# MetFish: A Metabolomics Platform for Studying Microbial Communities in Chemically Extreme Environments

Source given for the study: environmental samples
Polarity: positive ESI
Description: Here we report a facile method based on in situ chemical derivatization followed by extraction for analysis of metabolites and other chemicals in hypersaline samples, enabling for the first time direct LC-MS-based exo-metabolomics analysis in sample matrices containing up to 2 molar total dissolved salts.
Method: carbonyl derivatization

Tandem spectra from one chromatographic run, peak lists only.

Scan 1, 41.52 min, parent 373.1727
[170.096,6 171.104,34 202.068,100 203.072,7 281.120,19 295.135,12 310.146,9 325.170,17 358.150,73 359.153,9 373.173,69]

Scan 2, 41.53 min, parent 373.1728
[170.096,5 171.104,34 202.068,100 203.072,5 281.120,21 295.135,13 310.146,13 325.170,17 358.150,73 359.153,10 373.173,71]

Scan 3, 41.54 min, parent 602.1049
[186.091,60 202.085,8 327.107,85 328.111,10 356.134,100 357.137,12 370.150,5 371.157,9 435.118,4]

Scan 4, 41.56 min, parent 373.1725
[170.096,7 171.104,35 202.068,100 203.072,7 281.120,20 295.135,12 310.146,11 325.170,18 358.150,70 359.152,11 373.173,63]

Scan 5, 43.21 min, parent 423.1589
[171.104,8 188.053,11 189.990,53 202.069,18 203.076,100 204.080,6 234.041,18 235.048,16]

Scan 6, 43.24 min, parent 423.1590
[171.104,9 188.053,13 189.990,48 190.993,3 202.068,19 203.076,100 204.079,6 234.040,18 235.048,17]

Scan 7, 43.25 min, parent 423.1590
[171.104,9 188.053,13 189.990,48 202.068,17 203.076,100 204.079,6 219.016,3 234.040,17 235.048,17]

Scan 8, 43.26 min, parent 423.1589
[171.104,10 188.053,12 189.991,45 202.068,15 203.076,100 204.079,5 219.017,3 234.040,17 235.048,20]

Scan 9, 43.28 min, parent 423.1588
[171.104,9 188.053,12 189.990,46 202.068,19 203.076,100 204.079,5 234.040,16 235.048,17]

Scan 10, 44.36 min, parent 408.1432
[171.104,3 188.053,14 189.056,6 190.048,10 202.068,54 203.076,100 204.064,37 204.079,42 205.071,70 206.075,15 408.146,4]

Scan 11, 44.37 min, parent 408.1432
[171.104,4 188.053,14 189.056,7 190.047,10 202.068,56 203.076,100 204.064,38 204.079,42 205.071,75 206.075,16 408.144,6]

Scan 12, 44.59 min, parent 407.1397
[171.104,3 188.053,13 189.057,7 190.048,3 202.068,57 203.075,100 204.064,16 204.080,53 205.071,31 407.144,6]
